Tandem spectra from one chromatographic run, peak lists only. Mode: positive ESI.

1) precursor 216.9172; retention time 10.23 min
[80.9121, 19%]
[80.9477, 100%]
[90.9753, 53%]
[135.0776, 25%]
[148.9790, 14%]
[169.9458, 20%]
[171.0103, 15%]
[174.1026, 25%]
[175.0528, 19%]
[200.1298, 21%]

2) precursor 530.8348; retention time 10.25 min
[90.9764, 12%]
[137.0700, 6%]
[158.9637, 30%]
[195.9706, 8%]
[226.9517, 100%]
[227.0326, 6%]
[227.9507, 7%]
[256.9981, 6%]
[326.9440, 7%]
[394.9820, 7%]

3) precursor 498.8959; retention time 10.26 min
[90.9777, 32%]
[158.9610, 11%]
[162.9984, 6%]
[226.9520, 100%]
[248.2231, 6%]
[325.1440, 6%]
[362.9328, 8%]
[425.2285, 7%]
[496.7557, 6%]
[497.3525, 7%]

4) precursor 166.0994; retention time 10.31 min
[83.0634, 4%]
[84.0465, 8%]
[108.0848, 4%]
[124.0868, 93%]
[125.0731, 8%]
[125.0906, 5%]
[148.0813, 4%]
[151.0154, 3%]
[166.0985, 100%]

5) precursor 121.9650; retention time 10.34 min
[82.0661, 6%]
[83.0626, 6%]
[107.0745, 8%]
[121.9659, 100%]

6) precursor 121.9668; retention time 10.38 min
[98.9513, 10%]
[107.0295, 17%]
[121.9652, 100%]

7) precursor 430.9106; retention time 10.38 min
[90.9778, 25%]
[158.9497, 5%]
[158.9673, 15%]
[226.9184, 10%]
[226.9520, 100%]
[227.9542, 9%]
[294.9370, 7%]
[300.9033, 5%]
[429.2758, 14%]
[429.3124, 5%]

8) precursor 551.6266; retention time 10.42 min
[120.9662, 3%]
[158.9687, 4%]
[216.9253, 3%]
[242.9406, 3%]
[264.2675, 4%]
[298.3489, 22%]
[299.3492, 5%]
[548.6190, 3%]
[549.3002, 3%]
[551.6332, 100%]

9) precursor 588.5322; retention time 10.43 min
[158.9635, 100%]
[186.9933, 58%]
[195.9666, 98%]
[216.9223, 71%]
[226.9508, 67%]
[277.8843, 64%]
[313.0275, 78%]
[316.1605, 67%]
[585.6276, 64%]
[586.4200, 60%]

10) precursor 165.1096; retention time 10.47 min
[80.0710, 8%]
[80.9513, 8%]
[82.0249, 8%]
[121.0751, 9%]
[124.0869, 100%]
[125.0775, 9%]
[147.0934, 8%]
[148.0869, 21%]
[149.0799, 16%]
[165.1113, 69%]

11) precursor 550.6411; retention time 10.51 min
[106.8628, 11%]
[124.0948, 10%]
[141.0776, 10%]
[251.1225, 10%]
[287.9612, 11%]
[298.3470, 100%]
[299.3472, 21%]
[347.2647, 11%]
[485.2388, 11%]
[514.0165, 14%]

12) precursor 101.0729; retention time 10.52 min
[83.0874, 10%]
[101.0713, 100%]

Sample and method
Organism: Homo sapiens
Acquired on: impact
Preparation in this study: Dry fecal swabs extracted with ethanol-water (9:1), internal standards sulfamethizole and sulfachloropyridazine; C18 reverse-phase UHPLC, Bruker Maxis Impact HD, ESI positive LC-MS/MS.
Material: feces
Extract: ethanol-water (9:1)
Time: day 24
Clinical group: healthy
Method: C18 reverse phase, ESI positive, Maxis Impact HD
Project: Malawi Legume Study
